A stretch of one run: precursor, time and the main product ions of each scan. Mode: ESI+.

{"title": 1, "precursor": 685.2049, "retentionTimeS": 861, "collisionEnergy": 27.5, "data": [[91.0581,0.779],[97.0079,0.597],[167.0555,0.430],[216.9233,0.456],[218.9205,0.442],[225.0434,0.709],[226.9520,0.565],[239.0958,0.526],[359.0292,0.989],[360.0291,1.000]]}

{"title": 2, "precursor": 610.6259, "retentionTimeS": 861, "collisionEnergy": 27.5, "data": [[91.0580,0.512],[239.0954,0.512],[281.2959,0.392],[282.2798,0.808],[299.0627,0.334],[299.3066,0.510],[309.3268,0.369],[310.3112,0.919],[327.3376,0.643],[355.0704,1.000]]}

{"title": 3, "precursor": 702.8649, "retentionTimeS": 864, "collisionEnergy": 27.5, "data": [[66.0709,0.140],[89.0604,0.042],[90.9772,0.133],[133.0864,0.040],[158.9644,0.227],[226.9519,1.000],[294.9393,0.033],[362.9273,0.070]]}

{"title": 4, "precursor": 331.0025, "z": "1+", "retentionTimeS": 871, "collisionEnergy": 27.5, "data": [[80.9486,0.036],[97.0066,0.032],[98.9848,1.000],[100.9891,0.035],[159.0421,0.234],[174.9925,0.045],[176.9896,0.117],[237.0471,0.031]]}

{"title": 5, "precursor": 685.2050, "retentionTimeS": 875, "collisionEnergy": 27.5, "data": [[91.0581,0.560],[97.0062,0.329],[216.9232,0.374],[218.9204,0.403],[225.0436,0.335],[226.9527,0.489],[239.0954,0.613],[356.0717,0.298],[359.0291,1.000],[360.0292,0.995]]}

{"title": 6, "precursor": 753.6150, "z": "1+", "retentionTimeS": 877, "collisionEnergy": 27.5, "data": [[86.0971,0.042],[184.0738,1.000]]}

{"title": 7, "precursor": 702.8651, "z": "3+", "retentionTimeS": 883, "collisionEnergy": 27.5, "data": [[158.9645,0.086],[226.9520,1.000],[294.9401,0.042],[362.9271,0.204],[430.9160,0.048]]}

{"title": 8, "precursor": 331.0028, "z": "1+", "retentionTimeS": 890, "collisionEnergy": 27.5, "data": [[98.9848,1.000],[159.0421,0.244],[174.9927,0.069],[176.9898,0.122],[215.0835,0.031]]}

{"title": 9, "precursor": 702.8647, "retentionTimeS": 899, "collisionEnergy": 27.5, "data": [[89.0603,0.059],[90.9772,0.116],[97.0064,0.030],[133.0863,0.041],[158.9644,0.214],[226.9519,1.000],[362.9270,0.053]]}

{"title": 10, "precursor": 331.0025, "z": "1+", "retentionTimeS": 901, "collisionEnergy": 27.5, "data": [[80.9487,0.046],[97.0073,0.086],[98.9848,1.000],[159.0421,0.259],[174.9925,0.069],[176.9897,0.143]]}

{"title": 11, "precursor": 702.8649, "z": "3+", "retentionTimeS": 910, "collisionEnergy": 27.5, "data": [[158.9645,0.131],[226.9521,1.000],[294.9395,0.063],[362.9271,0.225],[430.9155,0.056]]}

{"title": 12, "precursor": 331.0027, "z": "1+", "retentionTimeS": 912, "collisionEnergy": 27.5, "data": [[97.0069,0.056],[98.9848,1.000],[116.9951,0.031],[159.0421,0.217],[174.9926,0.058],[176.9897,0.109]]}

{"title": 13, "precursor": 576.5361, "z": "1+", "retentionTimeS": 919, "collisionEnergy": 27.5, "data": [[97.0086,1.000],[136.9061,0.486],[172.0831,0.478],[195.1227,0.605],[198.9051,0.401],[247.8861,0.452],[347.9136,0.493],[436.7099,0.402],[443.2465,0.441],[564.2007,0.458]]}

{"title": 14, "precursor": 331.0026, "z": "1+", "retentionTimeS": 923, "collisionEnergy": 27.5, "data": [[98.9848,1.000],[159.0421,0.261],[174.9927,0.055],[176.9897,0.134],[237.0475,0.032]]}

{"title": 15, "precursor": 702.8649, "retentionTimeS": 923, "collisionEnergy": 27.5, "data": [[89.0604,0.046],[90.9773,0.162],[97.0070,0.040],[158.9644,0.208],[226.9520,1.000],[362.9274,0.067]]}

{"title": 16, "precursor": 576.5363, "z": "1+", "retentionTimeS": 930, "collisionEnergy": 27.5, "data": [[52.9197,0.472],[89.0604,0.502],[90.9774,0.458],[97.0062,1.000],[97.0092,0.763],[117.8434,0.459],[128.9541,0.482],[208.7551,0.470],[229.8031,0.462],[322.1304,0.455]]}

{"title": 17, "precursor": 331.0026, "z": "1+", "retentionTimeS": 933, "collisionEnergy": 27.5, "data": [[80.9486,0.032],[97.0068,0.055],[98.9848,1.000],[159.0421,0.266],[174.9926,0.077],[176.9897,0.126]]}

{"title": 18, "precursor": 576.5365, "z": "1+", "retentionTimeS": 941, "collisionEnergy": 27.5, "data": [[97.0070,1.000],[128.9542,0.193],[201.0843,0.125],[275.2948,0.145],[563.9133,0.169]]}

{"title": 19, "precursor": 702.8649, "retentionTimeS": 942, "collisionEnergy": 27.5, "data": [[89.0604,0.043],[90.9772,0.149],[133.0864,0.043],[158.9644,0.156],[226.9519,1.000],[362.9271,0.057]]}

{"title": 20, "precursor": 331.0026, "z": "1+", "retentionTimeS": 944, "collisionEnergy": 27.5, "data": [[97.0086,0.044],[98.9848,1.000],[116.9954,0.032],[159.0421,0.229],[174.9926,0.068],[176.9897,0.108]]}

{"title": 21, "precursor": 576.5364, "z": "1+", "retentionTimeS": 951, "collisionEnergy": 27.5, "data": [[64.0868,0.153],[97.0051,0.431],[97.0085,1.000],[133.0865,0.181],[157.9668,0.163],[248.8103,0.160],[343.8348,0.165],[547.6830,0.215]]}

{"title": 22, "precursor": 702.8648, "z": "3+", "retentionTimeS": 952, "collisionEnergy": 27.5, "data": [[158.9645,0.095],[226.9520,1.000],[294.9395,0.066],[362.9272,0.216],[430.9154,0.046]]}

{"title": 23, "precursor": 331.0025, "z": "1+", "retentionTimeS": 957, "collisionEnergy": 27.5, "data": [[80.9486,0.033],[98.9848,1.000],[159.0421,0.229],[174.9927,0.052],[176.9897,0.110]]}

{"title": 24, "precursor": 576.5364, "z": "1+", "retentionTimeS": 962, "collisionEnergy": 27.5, "data": [[51.0597,0.405],[77.0672,0.335],[97.0068,1.000],[97.0096,0.348],[116.0937,0.361],[130.9925,0.356],[215.9956,0.387],[264.9300,0.396],[283.9266,0.344],[491.2857,0.358]]}

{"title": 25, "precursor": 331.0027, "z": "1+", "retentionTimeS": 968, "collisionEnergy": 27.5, "data": [[98.9848,1.000],[159.0421,0.244],[174.9926,0.072],[176.9897,0.114]]}

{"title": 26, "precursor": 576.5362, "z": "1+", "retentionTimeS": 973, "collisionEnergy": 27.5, "data": [[97.0061,1.000],[103.0715,0.170],[149.0600,0.177],[195.1233,0.245],[208.0170,0.196],[209.1930,0.198],[209.2036,0.171],[328.8262,0.193],[463.2549,0.196],[526.6780,0.187]]}

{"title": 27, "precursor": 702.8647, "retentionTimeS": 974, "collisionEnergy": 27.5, "data": [[89.0604,0.040],[90.9772,0.120],[97.0082,0.040],[133.0863,0.038],[158.9645,0.196],[226.9520,1.000],[362.9274,0.073]]}

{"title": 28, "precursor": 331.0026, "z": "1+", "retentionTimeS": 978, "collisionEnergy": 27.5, "data": [[97.0090,0.036],[98.9848,1.000],[159.0421,0.238],[174.9927,0.054],[176.9897,0.110]]}

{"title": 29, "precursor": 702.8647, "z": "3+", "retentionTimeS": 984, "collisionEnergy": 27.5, "data": [[158.9644,0.122],[226.9520,1.000],[294.9395,0.061],[362.9269,0.237],[430.9158,0.056]]}

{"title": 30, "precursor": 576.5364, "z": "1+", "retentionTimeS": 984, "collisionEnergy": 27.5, "data": [[97.0086,1.000],[128.9538,0.758],[157.1023,0.490],[209.2180,0.537],[298.6833,0.518],[322.1499,0.483],[397.0857,0.503],[431.6738,0.529],[480.5606,0.552],[555.6902,0.604]]}

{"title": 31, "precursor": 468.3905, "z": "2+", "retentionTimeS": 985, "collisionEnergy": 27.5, "data": [[66.4025,0.233],[66.4048,0.168],[80.9486,0.239],[89.0604,1.000],[128.9540,0.835],[133.0863,0.989],[177.1125,0.527],[216.9234,0.271],[264.9290,0.375],[283.1757,0.756]]}

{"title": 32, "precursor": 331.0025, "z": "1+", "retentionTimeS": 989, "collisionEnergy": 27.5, "data": [[80.9486,0.034],[98.9848,1.000],[100.9891,0.033],[159.0420,0.277],[174.9925,0.057],[176.9896,0.137]]}

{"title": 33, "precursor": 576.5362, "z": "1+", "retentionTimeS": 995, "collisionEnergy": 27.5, "data": [[61.0627,0.381],[89.0142,0.427],[97.0061,1.000],[97.0087,0.797],[172.1064,0.468],[216.0997,0.452]]}

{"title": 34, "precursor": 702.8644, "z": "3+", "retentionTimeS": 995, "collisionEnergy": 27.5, "data": [[158.9644,0.112],[226.9520,1.000],[294.9394,0.064],[362.9268,0.232],[430.9153,0.048]]}

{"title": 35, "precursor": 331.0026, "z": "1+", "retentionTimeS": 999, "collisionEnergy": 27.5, "data": [[97.0082,0.045],[98.9848,1.000],[159.0421,0.210],[174.9924,0.063],[176.9898,0.113]]}

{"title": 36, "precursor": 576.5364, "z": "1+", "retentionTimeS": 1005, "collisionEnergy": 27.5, "data": [[66.0739,0.210],[66.0754,1.000],[82.9594,0.083],[97.0056,0.159],[97.0085,0.188],[103.8878,0.102],[104.9618,0.080],[270.2030,0.089],[287.2265,0.090],[337.3607,0.087]]}

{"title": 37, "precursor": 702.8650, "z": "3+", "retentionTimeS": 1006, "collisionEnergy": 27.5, "data": [[158.9644,0.115],[226.9519,1.000],[294.9395,0.065],[362.9268,0.203],[430.9155,0.055]]}

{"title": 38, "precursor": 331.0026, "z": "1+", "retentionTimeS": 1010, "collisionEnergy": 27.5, "data": [[80.9486,0.035],[97.0088,0.033],[98.9848,1.000],[116.9953,0.030],[159.0421,0.262],[174.9925,0.051],[176.9898,0.148]]}

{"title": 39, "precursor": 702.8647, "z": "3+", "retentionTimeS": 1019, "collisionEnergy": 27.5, "data": [[158.9644,0.117],[226.9520,1.000],[294.9396,0.065],[362.9271,0.231],[430.9148,0.065]]}

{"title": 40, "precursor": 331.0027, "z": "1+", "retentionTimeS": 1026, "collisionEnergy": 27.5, "data": [[97.0060,0.031],[98.9848,1.000],[159.0420,0.255],[174.9925,0.085],[176.9896,0.144]]}

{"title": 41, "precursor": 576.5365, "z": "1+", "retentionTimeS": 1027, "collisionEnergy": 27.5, "data": [[52.9302,0.099],[66.0754,1.000],[97.0057,0.179],[97.0086,0.161],[140.8134,0.091],[158.9649,0.128],[192.0910,0.104],[205.1559,0.092],[290.8969,0.093],[296.9003,0.104]]}

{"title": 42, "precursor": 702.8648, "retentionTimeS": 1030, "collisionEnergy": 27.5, "data": [[66.0591,0.091],[66.0610,0.038],[89.0604,0.054],[90.9773,0.118],[97.0071,0.046],[133.0862,0.040],[158.9645,0.180],[226.9520,1.000],[362.9265,0.064]]}

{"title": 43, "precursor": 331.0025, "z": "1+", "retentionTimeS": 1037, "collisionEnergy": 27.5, "data": [[98.9848,1.000],[100.9891,0.034],[159.0421,0.254],[174.9928,0.069],[176.9896,0.129]]}

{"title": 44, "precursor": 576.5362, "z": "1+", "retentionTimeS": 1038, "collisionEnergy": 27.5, "data": [[89.0604,0.678],[97.0061,0.875],[97.0091,1.000],[128.9542,0.687],[131.8340,0.561],[213.7971,0.513],[273.7892,0.579],[326.3727,0.568],[466.4006,0.629],[488.5542,0.575]]}

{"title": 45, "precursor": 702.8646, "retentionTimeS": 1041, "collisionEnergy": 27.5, "data": [[89.0604,0.051],[90.9772,0.121],[97.0070,0.086],[133.0862,0.045],[158.9644,0.154],[226.9520,1.000],[362.9273,0.063]]}

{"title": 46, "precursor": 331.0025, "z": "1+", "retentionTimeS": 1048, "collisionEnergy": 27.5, "data": [[98.9848,1.000],[100.9890,0.038],[159.0421,0.255],[174.9925,0.075],[176.9896,0.115]]}

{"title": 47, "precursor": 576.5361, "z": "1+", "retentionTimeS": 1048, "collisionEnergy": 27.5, "data": [[66.0740,1.000],[66.0760,0.534],[97.0080,0.555],[133.1216,0.139],[312.0461,0.164],[324.6856,0.145],[337.8608,0.155],[348.7908,0.157],[444.6683,0.163],[466.4780,0.174]]}

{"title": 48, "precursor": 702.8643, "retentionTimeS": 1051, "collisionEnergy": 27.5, "data": [[89.0604,0.045],[90.9772,0.105],[97.0077,0.033],[133.0864,0.055],[158.9644,0.192],[226.9519,1.000],[362.9263,0.061]]}

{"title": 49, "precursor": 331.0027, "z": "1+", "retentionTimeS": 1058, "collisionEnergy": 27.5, "data": [[98.9848,1.000],[159.0421,0.226],[174.9927,0.054],[176.9896,0.114],[237.0474,0.032]]}

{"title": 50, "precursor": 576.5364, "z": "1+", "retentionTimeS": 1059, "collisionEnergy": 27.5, "data": [[60.9463,0.292],[89.0604,0.299],[97.0054,0.646],[97.0088,1.000],[117.0785,0.280],[166.1890,0.260],[213.0316,0.287],[234.9163,0.276],[350.7521,0.369],[484.1357,0.302]]}

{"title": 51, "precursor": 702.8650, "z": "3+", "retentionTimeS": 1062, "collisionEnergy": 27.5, "data": [[158.9645,0.103],[226.9519,1.000],[294.9391,0.060],[362.9267,0.228],[430.9147,0.055]]}

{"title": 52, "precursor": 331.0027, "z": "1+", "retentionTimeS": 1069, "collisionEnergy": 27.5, "data": [[80.9486,0.031],[98.9848,1.000],[159.0421,0.264],[174.9924,0.059],[176.9896,0.135]]}

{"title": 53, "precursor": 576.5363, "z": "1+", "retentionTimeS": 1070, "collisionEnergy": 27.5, "data": [[97.0048,0.305],[97.0077,1.000],[113.9720,0.270],[211.8250,0.311],[232.1077,0.274],[234.8281,0.297],[361.7496,0.277],[392.8054,0.272]]}

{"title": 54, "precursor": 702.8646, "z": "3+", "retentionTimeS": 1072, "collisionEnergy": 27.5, "data": [[158.9644,0.098],[226.9520,1.000],[294.9394,0.055],[362.9270,0.213],[430.9149,0.045]]}

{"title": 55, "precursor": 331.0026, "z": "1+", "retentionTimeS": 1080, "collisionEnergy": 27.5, "data": [[98.9848,1.000],[116.9953,0.031],[159.0420,0.220],[174.9927,0.060],[176.9896,0.104]]}

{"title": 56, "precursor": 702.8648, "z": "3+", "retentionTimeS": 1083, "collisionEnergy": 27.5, "data": [[158.9645,0.108],[226.9520,1.000],[294.9392,0.060],[362.9271,0.230],[430.9145,0.066]]}

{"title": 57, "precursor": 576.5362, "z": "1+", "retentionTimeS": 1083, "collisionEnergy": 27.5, "data": [[66.0730,1.000],[69.9785,0.087],[97.0059,0.191],[97.0090,0.193],[128.9538,0.114],[154.1682,0.109],[221.2690,0.094],[237.1265,0.097],[384.3893,0.089],[507.5896,0.096]]}

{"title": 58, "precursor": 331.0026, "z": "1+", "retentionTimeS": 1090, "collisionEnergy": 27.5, "data": [[98.9848,1.000],[159.0420,0.238],[174.9927,0.058],[176.9896,0.118]]}

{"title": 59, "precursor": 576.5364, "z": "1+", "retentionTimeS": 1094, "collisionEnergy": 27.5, "data": [[97.0061,1.000],[97.0088,0.630],[126.8668,0.423],[128.9541,0.445],[304.2307,0.426],[319.1010,0.498],[321.7453,0.426],[349.9087,0.431],[542.3268,0.503],[545.5847,0.487]]}

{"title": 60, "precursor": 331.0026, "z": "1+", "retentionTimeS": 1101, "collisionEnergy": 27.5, "data": [[80.9486,0.030],[98.9848,1.000],[159.0421,0.241],[174.9927,0.066],[176.9897,0.118]]}

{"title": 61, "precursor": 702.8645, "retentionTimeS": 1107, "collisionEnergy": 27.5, "data": [[90.9773,0.138],[97.0084,0.059],[133.0862,0.068],[158.9644,0.205],[226.9519,1.000],[362.9272,0.058]]}

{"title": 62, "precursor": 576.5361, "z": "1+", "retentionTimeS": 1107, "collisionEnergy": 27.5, "data": [[85.9286,0.294],[97.0071,1.000],[123.0841,0.280],[128.9537,0.389],[148.1109,0.289],[180.8188,0.303]]}

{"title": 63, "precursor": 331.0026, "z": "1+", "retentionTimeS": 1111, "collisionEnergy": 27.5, "data": [[98.9848,1.000],[159.0421,0.287],[174.9927,0.066],[176.9896,0.129]]}

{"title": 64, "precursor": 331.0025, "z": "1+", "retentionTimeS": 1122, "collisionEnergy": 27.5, "data": [[80.9486,0.041],[98.9848,1.000],[100.9889,0.030],[116.9952,0.033],[159.0421,0.258],[174.9926,0.058],[176.9897,0.149]]}

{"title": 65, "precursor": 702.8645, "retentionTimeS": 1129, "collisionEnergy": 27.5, "data": [[89.0604,0.040],[90.9772,0.160],[97.0064,0.057],[133.0862,0.044],[158.9645,0.183],[226.9519,1.000],[362.9273,0.058]]}

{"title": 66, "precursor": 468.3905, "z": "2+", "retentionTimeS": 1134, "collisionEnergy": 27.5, "data": [[66.4029,0.305],[80.9486,0.193],[89.0604,1.000],[128.9540,0.596],[133.0863,0.945],[149.1176,0.112],[177.1126,0.370],[216.9235,0.201],[264.9286,0.210],[283.1758,0.736]]}

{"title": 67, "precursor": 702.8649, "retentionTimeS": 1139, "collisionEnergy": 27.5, "data": [[89.0603,0.054],[90.9772,0.108],[97.0067,0.073],[133.0862,0.037],[158.9643,0.201],[226.9519,1.000],[362.9267,0.054]]}

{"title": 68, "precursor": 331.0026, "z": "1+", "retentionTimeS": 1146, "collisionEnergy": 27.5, "data": [[80.9486,0.039],[98.9848,1.000],[159.0420,0.239],[174.9926,0.062],[176.9897,0.114]]}

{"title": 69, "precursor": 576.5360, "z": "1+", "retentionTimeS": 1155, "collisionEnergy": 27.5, "data": [[59.0251,0.359],[97.0060,1.000],[97.0094,0.698],[99.8811,0.374],[128.9538,0.458],[203.0425,0.327],[248.7917,0.334],[398.7236,0.409],[440.0553,0.398],[502.4599,0.368]]}

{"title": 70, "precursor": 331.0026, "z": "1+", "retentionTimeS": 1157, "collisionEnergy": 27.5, "data": [[98.9848,1.000],[159.0421,0.249],[174.9925,0.057],[176.9897,0.112]]}

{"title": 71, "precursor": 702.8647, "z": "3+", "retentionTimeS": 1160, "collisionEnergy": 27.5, "data": [[158.9645,0.104],[226.9520,1.000],[294.9394,0.064],[362.9271,0.200],[430.9155,0.049]]}

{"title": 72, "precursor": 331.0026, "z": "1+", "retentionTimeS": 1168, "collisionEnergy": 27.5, "data": [[80.9486,0.031],[98.9848,1.000],[159.0421,0.277],[174.9927,0.061],[176.9896,0.129],[237.0472,0.034]]}

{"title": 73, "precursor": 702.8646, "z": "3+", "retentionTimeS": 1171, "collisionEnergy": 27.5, "data": [[158.9645,0.113],[226.9520,1.000],[294.9396,0.061],[362.9271,0.209],[430.9153,0.065]]}

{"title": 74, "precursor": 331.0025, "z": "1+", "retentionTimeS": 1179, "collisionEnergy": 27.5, "data": [[98.9848,1.000],[159.0421,0.269],[174.9925,0.061],[176.9896,0.133]]}

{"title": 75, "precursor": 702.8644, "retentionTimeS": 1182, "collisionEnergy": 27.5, "data": [[89.0603,0.049],[90.9772,0.125],[97.0080,0.043],[133.0860,0.050],[158.9644,0.166],[226.9519,1.000],[362.9262,0.056]]}

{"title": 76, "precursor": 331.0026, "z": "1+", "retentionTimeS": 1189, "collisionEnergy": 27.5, "data": [[98.9848,1.000],[159.0421,0.250],[174.9926,0.074],[176.9896,0.128],[237.0471,0.031]]}

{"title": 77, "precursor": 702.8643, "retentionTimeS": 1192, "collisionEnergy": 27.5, "data": [[66.0721,0.107],[89.0604,0.057],[90.9772,0.117],[97.0074,0.038],[133.0863,0.045],[158.9644,0.188],[226.9519,1.000],[362.9268,0.066]]}

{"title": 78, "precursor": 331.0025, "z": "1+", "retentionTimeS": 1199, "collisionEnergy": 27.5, "data": [[98.9848,1.000],[159.0421,0.237],[174.9926,0.064],[176.9896,0.133]]}

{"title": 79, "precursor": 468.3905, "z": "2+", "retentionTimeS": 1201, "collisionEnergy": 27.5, "data": [[66.4017,0.217],[80.9485,0.208],[89.0604,0.861],[90.9773,0.104],[128.9539,0.608],[133.0863,1.000],[177.1126,0.389],[216.9233,0.249],[264.9290,0.152],[283.1757,0.749]]}

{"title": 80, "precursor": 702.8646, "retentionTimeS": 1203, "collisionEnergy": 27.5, "data": [[89.0604,0.065],[90.9772,0.125],[97.0067,0.056],[133.0865,0.048],[158.9643,0.188],[226.9519,1.000],[362.9268,0.070]]}

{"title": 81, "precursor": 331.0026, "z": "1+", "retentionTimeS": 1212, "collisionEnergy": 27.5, "data": [[98.9848,1.000],[159.0421,0.254],[174.9926,0.070],[176.9897,0.127]]}

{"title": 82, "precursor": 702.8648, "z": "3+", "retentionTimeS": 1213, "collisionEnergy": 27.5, "data": [[158.9644,0.092],[226.9520,1.000],[294.9396,0.060],[362.9270,0.230],[430.9147,0.048]]}

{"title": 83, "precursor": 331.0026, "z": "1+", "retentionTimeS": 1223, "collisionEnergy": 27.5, "data": [[98.9848,1.000],[159.0421,0.238],[174.9926,0.054],[176.9896,0.124]]}

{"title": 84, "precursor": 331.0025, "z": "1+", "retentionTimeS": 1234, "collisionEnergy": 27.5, "data": [[98.9848,1.000],[159.0421,0.258],[174.9927,0.063],[176.9897,0.115]]}

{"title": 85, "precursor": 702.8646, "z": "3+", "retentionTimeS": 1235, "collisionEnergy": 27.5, "data": [[158.9645,0.097],[226.9519,1.000],[294.9397,0.072],[362.9271,0.234],[430.9146,0.039]]}

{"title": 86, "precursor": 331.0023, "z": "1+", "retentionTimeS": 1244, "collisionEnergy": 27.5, "data": [[80.9487,0.031],[98.9848,1.000],[116.9954,0.033],[159.0421,0.230],[174.9925,0.057],[176.9897,0.116]]}

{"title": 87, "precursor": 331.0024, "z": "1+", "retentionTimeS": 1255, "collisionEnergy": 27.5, "data": [[80.9486,0.039],[98.9848,1.000],[100.9890,0.035],[159.0420,0.247],[174.9925,0.068],[176.9895,0.136]]}

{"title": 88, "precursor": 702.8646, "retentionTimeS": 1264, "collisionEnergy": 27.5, "data": [[89.0603,0.048],[90.9772,0.115],[97.0070,0.060],[133.0863,0.034],[158.9644,0.178],[226.9519,1.000],[362.9283,0.055]]}

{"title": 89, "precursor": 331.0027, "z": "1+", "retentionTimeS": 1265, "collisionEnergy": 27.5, "data": [[80.9487,0.031],[97.0085,0.031],[98.9848,1.000],[159.0421,0.279],[174.9925,0.070],[176.9896,0.131]]}

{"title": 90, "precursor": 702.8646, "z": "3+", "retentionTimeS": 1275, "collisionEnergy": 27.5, "data": [[158.9645,0.110],[226.9520,1.000],[294.9395,0.064],[362.9269,0.230],[430.9156,0.046]]}

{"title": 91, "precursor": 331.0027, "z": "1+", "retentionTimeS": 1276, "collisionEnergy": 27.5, "data": [[80.9487,0.031],[98.9848,1.000],[159.0421,0.225],[174.9926,0.055],[176.9896,0.126]]}

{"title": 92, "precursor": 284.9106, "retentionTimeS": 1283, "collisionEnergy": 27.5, "data": [[62.9826,0.313],[63.0005,0.662],[80.9486,1.000],[81.0109,0.109],[90.9773,0.408],[98.9848,0.456],[125.0002,0.514],[160.9768,0.782],[221.0341,0.122],[222.9693,0.606]]}

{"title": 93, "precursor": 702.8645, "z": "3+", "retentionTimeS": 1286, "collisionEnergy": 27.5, "data": [[158.9643,0.104],[226.9520,1.000],[294.9393,0.050],[362.9269,0.216],[430.9149,0.038]]}

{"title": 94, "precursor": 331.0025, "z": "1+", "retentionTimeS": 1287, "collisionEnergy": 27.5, "data": [[98.9848,1.000],[159.0421,0.224],[174.9926,0.060],[176.9897,0.104]]}

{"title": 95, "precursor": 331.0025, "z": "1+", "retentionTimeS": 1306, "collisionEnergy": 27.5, "data": [[80.9486,0.050],[97.0064,0.044],[98.9848,1.000],[159.0421,0.247],[174.9926,0.064],[176.9896,0.124]]}

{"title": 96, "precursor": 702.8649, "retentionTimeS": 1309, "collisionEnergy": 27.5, "data": [[89.0604,0.050],[90.9772,0.131],[97.0075,0.033],[133.0864,0.043],[158.9644,0.201],[226.9519,1.000],[362.9262,0.051]]}

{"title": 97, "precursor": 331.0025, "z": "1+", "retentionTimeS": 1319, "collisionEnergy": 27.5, "data": [[80.9486,0.032],[98.9848,1.000],[159.0420,0.237],[174.9927,0.052],[176.9897,0.099]]}

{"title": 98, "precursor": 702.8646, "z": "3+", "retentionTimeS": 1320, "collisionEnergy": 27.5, "data": [[158.9644,0.102],[226.9520,1.000],[294.9395,0.079],[362.9270,0.234],[430.9142,0.049]]}

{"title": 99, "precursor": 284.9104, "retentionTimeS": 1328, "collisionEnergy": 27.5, "data": [[62.9826,0.380],[63.0005,0.678],[80.9486,1.000],[90.9774,0.420],[98.9848,0.541],[125.0003,0.596],[159.0420,0.129],[160.9769,0.832],[221.0344,0.148],[222.9693,0.743]]}

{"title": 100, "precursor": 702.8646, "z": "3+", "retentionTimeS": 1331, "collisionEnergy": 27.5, "data": [[158.9644,0.107],[226.9520,1.000],[294.9393,0.065],[362.9271,0.208],[430.9139,0.048]]}

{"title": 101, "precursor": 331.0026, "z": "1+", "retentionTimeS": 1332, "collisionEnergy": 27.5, "data": [[80.9486,0.037],[98.9848,1.000],[159.0421,0.255],[174.9926,0.067],[176.9897,0.132]]}

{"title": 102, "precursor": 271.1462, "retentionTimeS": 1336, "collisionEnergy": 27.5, "data": [[57.0708,0.354],[95.0861,0.037],[97.0061,0.066],[135.0033,0.228],[147.1172,0.046],[159.0210,1.000],[197.0789,0.038],[215.0837,0.231],[219.0785,0.311],[254.1133,0.060]]}

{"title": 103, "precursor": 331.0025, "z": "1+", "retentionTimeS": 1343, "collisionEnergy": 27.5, "data": [[80.9486,0.042],[98.9848,1.000],[100.9890,0.030],[159.0421,0.271],[174.9925,0.061],[176.9896,0.134]]}

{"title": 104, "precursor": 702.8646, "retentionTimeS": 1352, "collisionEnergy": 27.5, "data": [[89.0604,0.057],[90.9772,0.133],[97.0063,0.036],[133.0864,0.043],[158.9644,0.253],[226.9519,1.000],[362.9270,0.050]]}

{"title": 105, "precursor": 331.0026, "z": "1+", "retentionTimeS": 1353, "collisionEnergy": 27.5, "data": [[80.9486,0.044],[98.9848,1.000],[159.0421,0.275],[174.9927,0.054],[176.9897,0.134],[237.0471,0.030]]}

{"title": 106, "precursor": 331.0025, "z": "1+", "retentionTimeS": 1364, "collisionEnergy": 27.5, "data": [[80.9487,0.041],[98.9848,1.000],[159.0421,0.229],[174.9926,0.060],[176.9897,0.120]]}

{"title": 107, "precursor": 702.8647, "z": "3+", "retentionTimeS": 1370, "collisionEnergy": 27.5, "data": [[158.9644,0.103],[226.9520,1.000],[294.9395,0.058],[362.9268,0.204],[430.9151,0.058]]}

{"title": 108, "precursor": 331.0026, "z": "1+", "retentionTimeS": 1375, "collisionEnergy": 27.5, "data": [[66.0028,0.037],[80.9486,0.039],[98.9848,1.000],[159.0421,0.241],[174.9926,0.078],[176.9897,0.114]]}

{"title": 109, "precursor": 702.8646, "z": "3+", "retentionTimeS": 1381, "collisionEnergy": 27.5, "data": [[158.9643,0.112],[226.9520,1.000],[294.9396,0.051],[362.9272,0.208],[430.9151,0.050]]}

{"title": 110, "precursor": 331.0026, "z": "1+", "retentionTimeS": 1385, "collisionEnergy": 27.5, "data": [[80.9487,0.054],[98.9848,1.000],[159.0421,0.263],[174.9926,0.070],[176.9896,0.110],[178.9020,0.031]]}

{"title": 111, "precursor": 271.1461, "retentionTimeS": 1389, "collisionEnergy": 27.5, "data": [[57.0708,0.374],[95.0861,0.047],[97.0074,0.050],[109.1017,0.050],[135.0032,0.179],[159.0209,1.000],[197.0793,0.069],[215.0837,0.206],[219.0785,0.273],[254.1130,0.066]]}

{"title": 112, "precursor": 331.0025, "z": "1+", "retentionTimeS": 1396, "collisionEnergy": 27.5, "data": [[80.9486,0.045],[97.0074,0.031],[98.9848,1.000],[159.0420,0.260],[174.9927,0.066],[176.9896,0.121],[178.9023,0.034]]}

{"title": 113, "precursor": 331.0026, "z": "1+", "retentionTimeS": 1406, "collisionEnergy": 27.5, "data": [[66.0018,0.064],[80.9486,0.042],[98.9848,1.000],[159.0421,0.233],[174.9926,0.051],[176.9897,0.107]]}

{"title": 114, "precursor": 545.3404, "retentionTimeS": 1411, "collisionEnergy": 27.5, "data": [[90.9774,0.071],[97.0071,0.065],[232.9108,0.085],[251.0476,0.075],[307.1101,0.303],[363.1725,1.000],[419.2355,0.218],[423.2307,0.260],[433.2149,0.076],[479.2931,0.083]]}

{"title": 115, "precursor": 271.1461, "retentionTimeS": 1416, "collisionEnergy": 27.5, "data": [[57.0708,0.327],[95.0862,0.035],[123.0421,0.037],[135.0032,0.168],[147.1172,0.037],[159.0210,1.000],[197.0792,0.052],[215.0835,0.246],[219.0784,0.252],[254.1126,0.090]]}

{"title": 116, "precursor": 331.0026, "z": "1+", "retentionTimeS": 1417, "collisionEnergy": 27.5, "data": [[80.9486,0.051],[98.9848,1.000],[116.9951,0.031],[159.0421,0.251],[174.9925,0.068],[176.9897,0.106]]}

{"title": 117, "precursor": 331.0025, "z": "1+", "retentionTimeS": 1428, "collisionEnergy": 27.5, "data": [[66.0012,0.036],[80.9486,0.048],[98.9848,1.000],[100.9890,0.031],[159.0421,0.242],[174.9925,0.054],[176.9896,0.134],[178.9021,0.034]]}

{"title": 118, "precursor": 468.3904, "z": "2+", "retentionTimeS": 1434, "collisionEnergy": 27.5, "data": [[66.4672,0.257],[80.9485,0.206],[89.0604,0.855],[128.9539,0.450],[133.0863,1.000],[177.1126,0.377],[216.9228,0.197],[239.1491,0.125],[264.9286,0.116],[283.1757,0.750]]}

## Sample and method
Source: Homo sapiens
Instrument: Thermo Q Exactive Orbitrap
Preparation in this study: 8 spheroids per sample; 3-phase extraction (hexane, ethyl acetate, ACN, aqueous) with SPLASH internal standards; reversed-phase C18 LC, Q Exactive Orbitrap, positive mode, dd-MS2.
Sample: strain: TERT-hWA; treatment: adipogenic differentiation cocktail; extract: ACN phase; method: ACN phase; reversed phase C18; positive mode; material: Adipocyte spheroids; time: day 19
Study: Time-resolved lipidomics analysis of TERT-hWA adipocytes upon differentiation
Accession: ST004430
